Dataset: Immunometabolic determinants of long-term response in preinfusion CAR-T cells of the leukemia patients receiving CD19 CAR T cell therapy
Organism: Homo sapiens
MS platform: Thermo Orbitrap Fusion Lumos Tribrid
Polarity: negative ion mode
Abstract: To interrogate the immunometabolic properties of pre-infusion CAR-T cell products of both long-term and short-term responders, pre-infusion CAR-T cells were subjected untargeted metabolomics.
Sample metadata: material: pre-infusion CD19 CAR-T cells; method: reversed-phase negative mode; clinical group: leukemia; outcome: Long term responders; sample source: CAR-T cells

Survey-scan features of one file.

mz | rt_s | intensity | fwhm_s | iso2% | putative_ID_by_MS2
128.0358 | 61 | 4.7e5 | 4 | - |
217.0489 | 62 | 4.5e6 | 3 | 35 |
146.0464 | 62 | 3.2e6 | 3 | - |
314.9064 | 62 | 1.5e6 | 5 | - |
242.0806 | 62 | 6.0e5 | 4 | - |
134.8951 | 62 | 1.4e7 | 7 | - |
415.0639 | 62 | 5.4e6 | 5 | 30 |
194.9478 | 62 | 5.0e6 | 6 | - |
136.8922 | 62 | 4.9e6 | 7 | - |
176.9366 | 62 | 4.2e6 | 6 | - |
195.0522 | 62 | 2.6e6 | 3 | - |
597.0236 | 62 | 2.3e6 | 5 | 5 |
135.8952 | 62 | 1.6e6 | 6 | 31 |
535.0231 | 62 | 1.3e6 | 5 | 32 |
257.8120 | 62 | 1.2e6 | 5 | - |
259.8089 | 62 | 1.1e6 | 5 | - |
473.0227 | 62 | 7.8e5 | 6 | 62 |
259.0232 | 62 | 7.5e5 | 7 | - |
181.0724 | 62 | 7.0e5 | 5 | - |
279.0494 | 62 | 5.8e5 | 3 | - |
716.9830 | 62 | 5.7e5 | 5 | - |
547.1707 | 62 | 4.5e5 | 2 | - |
357.1050 | 63 | 8.1e7 | 4 | 3 |
477.0640 | 63 | 9.3e6 | 4 | 4 |
455.0823 | 63 | 6.0e6 | 4 | 4 |
737.1996 | 63 | 1.4e6 | 3 | 9 |
715.2175 | 63 | 1.2e6 | 3 | 8 |
221.8352 | 63 | 9.8e5 | 11 | - |
575.0413 | 63 | 9.0e5 | 4 | 7 |
223.8322 | 63 | 6.5e5 | 10 | - |
201.6826 | 63 | 4.1e5 | 3 | - |
229.0126 | 63 | 8.0e5 | 8 | - |
445.9936 | 63 | 6.4e5 | 4 | 34 |
209.8088 | 63 | 6.2e5 | 7 | - |
207.8114 | 63 | 4.3e5 | 7 | - |
445.0548 | 64 | 1.1e6 | 4 | - |
172.8432 | 64 | 2.0e6 | 9 | - |
174.8403 | 64 | 1.9e6 | 9 | - |
176.8374 | 64 | 6.0e5 | 9 | - |
202.0644 | 65 | 1.3e6 | 3 | - |
375.0713 | 65 | 4.7e5 | 5 | 31 |
177.8456 | 66 | 6.0e5 | 11 | - |
179.8427 | 66 | 5.9e5 | 12 | - |
202.0613 | 66 | 4.0e5 | 6 | - |
198.8100 | 67 | 8.9e5 | 12 | - |
196.8963 | 69 | 6.8e5 | 17 | - |
425.0825 | 69 | 4.5e5 | 3 | 7 |
565.0493 | 71 | 1.4e6 | 5 | 5 | Uridine diphosphate glucose, C15H24N2O17P2 [M-H]-
134.0478 | 72 | 1.3e6 | 9 | - | C5H5N5 [M-H]-
209.8339 | 73 | 7.5e5 | 30 | - |
117.9291 | 73 | 6.7e5 | 6 | - |
125.8737 | 73 | 6.0e5 | 10 | - |
380.0040 | 73 | 4.9e5 | 3 | 27 |
202.0548 | 73 | 4.0e5 | 8 | - |
377.0864 | 74 | 2.5e7 | 3 | 31 |
341.1096 | 74 | 1.6e7 | 3 | 3 |
439.0867 | 74 | 6.5e6 | 4 | 3 |
322.0452 | 74 | 5.1e6 | 3 | 2 |
202.0899 | 74 | 1.4e6 | 4 | - |
459.0458 | 74 | 1.3e6 | 3 | 9 |
404.1054 | 74 | 9.9e5 | 3 | - |
202.0931 | 74 | 8.5e5 | 6 | - |
664.1626 | 74 | 8.5e5 | 3 | - |
497.0457 | 74 | 7.8e5 | 4 | 31 |
435.0452 | 74 | 7.1e5 | 4 | 62 |
719.2037 | 74 | 5.7e5 | 3 | 44 |
387.1152 | 75 | 1.0e7 | 3 | 3 |
429.9980 | 75 | 1.2e6 | 3 | 31 |
465.9747 | 75 | 9.4e5 | 3 | 60 |
445.0740 | 75 | 8.5e5 | 3 | 28 |
455.1030 | 75 | 8.0e5 | 3 | - |
683.2267 | 75 | 7.2e5 | 3 | 8 |
202.0964 | 75 | 5.4e5 | 4 | - |
501.9519 | 75 | 5.4e5 | 3 | 100 |
440.0269 | 75 | 4.6e5 | 4 | 7 |
116.9287 | 75 | 6.3e6 | 50 | - |
117.9288 | 75 | 7.7e5 | 47 | - |
125.8734 | 75 | 5.9e5 | 2 | - |
205.8393 | 76 | 2.4e6 | 26 | - |
207.8366 | 76 | 2.3e6 | 30 | - |
112.9859 | 76 | 5.5e5 | 6 | - |
127.8706 | 76 | 4.0e5 | 10 | - |
134.0474 | 77 | 1.5e6 | 257 | - | Adenine, C5H5N5 [M-H]-
606.0754 | 77 | 6.8e6 | 4 | 5 |
628.0575 | 77 | 7.6e5 | 4 | 6 |
558.0649 | 81 | 1.8e6 | 5 | 3 | C15H22N5O14P2-
133.0145 | 82 | 1.9e6 | 5 | - | C4H5O5-
225.8976 | 86 | 7.2e5 | 19 | - |
215.8687 | 87 | 9.4e5 | 19 | - |
112.9858 | 87 | 6.5e5 | 12 | - |
217.8658 | 87 | 6.1e5 | 19 | - |
125.8734 | 87 | 5.4e5 | 17 | - |
323.0289 | 89 | 1.7e7 | 5 | 2 |
202.0900 | 89 | 5.6e5 | 6 | - |
380.9878 | 89 | 5.5e5 | 5 | 26 |
422.9543 | 89 | 4.9e5 | 4 | 8 |
345.0110 | 89 | 4.5e5 | 4 | - |
391.0167 | 89 | 4.3e5 | 5 | - |
134.8948 | 90 | 5.2e5 | 6 | - |
348.1685 | 90 | 1.1e6 | 4 | 3 |
189.0343 | 90 | 4.1e5 | 3 | - | C6H9N2O3S-
123.9466 | 91 | 5.5e5 | 4 | - |
394.1739 | 91 | 4.4e5 | 4 | - |
270.0524 | 91 | 4.3e5 | 5 | 15 |
112.9857 | 93 | 2.3e6 | 2 | - |
195.8115 | 94 | 1.1e6 | 5 | - |
112.9855 | 96 | 3.4e7 | 6 | - |
273.8272 | 96 | 1.5e6 | 3 | 94 |
207.8363 | 96 | 8.3e5 | 9 | - |
205.8390 | 96 | 8.1e5 | 6 | - |
248.9604 | 96 | 7.1e5 | 5 | - |
351.8434 | 96 | 6.9e5 | 3 | - |
353.8404 | 96 | 4.4e5 | 3 | - |
277.8211 | 96 | 4.3e5 | 3 | - |
226.9785 | 96 | 4.1e5 | 4 | - |
197.8088 | 96 | 1.3e6 | 5 | 45 |
112.9893 | 97 | 4.1e5 | 5 | - |
346.0562 | 98 | 3.1e7 | 3 | 2 | C10H13N5O7P-
414.0438 | 98 | 1.6e6 | 4 | 2 | C11H14N5NaO9P-
693.1202 | 98 | 1.2e6 | 3 | 4 | C20H27N10O14P2-
445.9812 | 98 | 1.2e6 | 3 | 11 |
444.9734 | 98 | 8.5e5 | 4 | - |
404.0149 | 98 | 7.6e5 | 4 | 31 |
715.1024 | 98 | 5.5e5 | 3 | 5 | C20H26N10NaO14P2-
202.0931 | 98 | 5.1e5 | 5 | - |
362.0512 | 101 | 6.3e6 | 4 | 2 |
384.0332 | 101 | 4.9e5 | 4 | - |
157.0121 | 101 | 6.0e5 | 2 | - |
231.9678 | 103 | 8.1e5 | 6 | - |
201.0400 | 103 | 4.9e5 | 5 | - |
233.9470 | 103 | 4.8e5 | 7 | - |
213.8894 | 103 | 7.7e5 | 7 | - |
171.9472 | 103 | 4.9e5 | 7 | - |
157.8633 | 103 | 4.7e5 | 19 | - |
243.9682 | 104 | 5.1e5 | 6 | - |
215.8864 | 104 | 4.9e5 | 7 | - |
125.8734 | 104 | 4.6e5 | 18 | - |
347.0402 | 110 | 4.8e6 | 10 | 2 | Inosine-5'-monophosphate, C10H13N4O8P [M-H]-
225.8975 | 113 | 5.9e5 | 15 | - |
207.8363 | 114 | 1.0e6 | 13 | - |
306.0768 | 114 | 4.0e5 | 6 | 4 |
235.9262 | 116 | 2.1e6 | 28 | - |
145.9310 | 116 | 5.7e5 | 42 | - |
205.8390 | 117 | 1.1e6 | 13 | - |
207.9307 | 117 | 8.5e5 | 17 | - |
215.8686 | 117 | 8.4e5 | 13 | - |
217.8656 | 117 | 5.4e5 | 13 | - |
116.9287 | 118 | 3.7e6 | 2 | - |
135.0316 | 121 | 2.9e6 | 5 | - | C5H3N4O-
113.0216 | 121 | 9.2e5 | 2 | - |
202.0644 | 121 | 6.4e5 | 7 | - |
195.0456 | 122 | 5.9e7 | 7 | 2 |
444.0095 | 122 | 4.4e6 | 7 | 5 |
293.9625 | 122 | 3.7e6 | 10 | - |
413.0800 | 122 | 2.6e6 | 7 | 5 |
114.0279 | 122 | 1.5e6 | 3 | - |
465.9914 | 122 | 1.2e6 | 7 | - |
188.9807 | 122 | 1.0e6 | 7 | - |
202.0898 | 122 | 7.5e5 | 7 | - |
283.9337 | 122 | 6.3e5 | 10 | - |
435.0621 | 122 | 5.5e5 | 7 | 5 |
294.9703 | 122 | 4.9e5 | 7 | - |
203.9656 | 122 | 4.8e5 | 9 | - |
194.0399 | 122 | 1.7e6 | 8 | - |
113.0217 | 122 | 1.4e6 | 7 | - |
112.0154 | 123 | 4.4e5 | 7 | - |
191.0207 | 124 | 2.3e6 | 7 | 2 | Citric acid, C6H8O7 [M-H]-
456.0103 | 124 | 5.6e5 | 6 | - |
202.0900 | 126 | 7.0e5 | 5 | - |
117.9288 | 130 | 4.4e5 | 69 | - |
112.9858 | 134 | 5.4e5 | 6 | - |
145.9310 | 136 | 5.5e5 | 33 | - |
197.8090 | 136 | 8.3e5 | 33 | - |
205.8390 | 136 | 7.8e5 | 30 | 96 |
195.8117 | 136 | 6.8e5 | 32 | - |
215.8685 | 136 | 6.5e5 | 30 | - |
217.8656 | 136 | 4.1e5 | 30 | - |
112.9857 | 137 | 5.3e5 | 27 | - | C2F3O2-
225.8974 | 143 | 5.0e5 | 31 | - |
128.0354 | 145 | 2.2e6 | 6 | 1 | C5H6NO3-
190.9288 | 149 | 4.9e5 | 34 | - |
235.9262 | 151 | 1.9e6 | 33 | - |
207.9307 | 153 | 8.0e5 | 33 | - |
265.9668 | 160 | 1.0e6 | 10 | - |
281.8859 | 162 | 1.3e6 | 7 | 94 |
245.9092 | 162 | 1.0e6 | 9 | - |
247.9062 | 162 | 6.6e5 | 9 | 17 |
285.8800 | 162 | 4.0e5 | 7 | 11 |
296.0074 | 163 | 3.6e6 | 6 | - |
265.0779 | 163 | 3.5e6 | 5 | 2 |
122.0473 | 163 | 2.7e6 | 5 | - |
297.0148 | 163 | 8.9e5 | 5 | 27 |
220.9693 | 163 | 7.6e5 | 9 | - |
440.0412 | 163 | 5.2e5 | 5 | 5 |
121.0442 | 163 | 5.4e7 | 5 | 1 |
102.0276 | 163 | 5.6e5 | 5 | - |
203.9660 | 163 | 4.1e5 | 7 | - |
287.0600 | 163 | 4.0e5 | 7 | - |
120.0384 | 164 | 9.9e5 | 5 | - |
121.0444 | 165 | 3.4e7 | 2 | - |
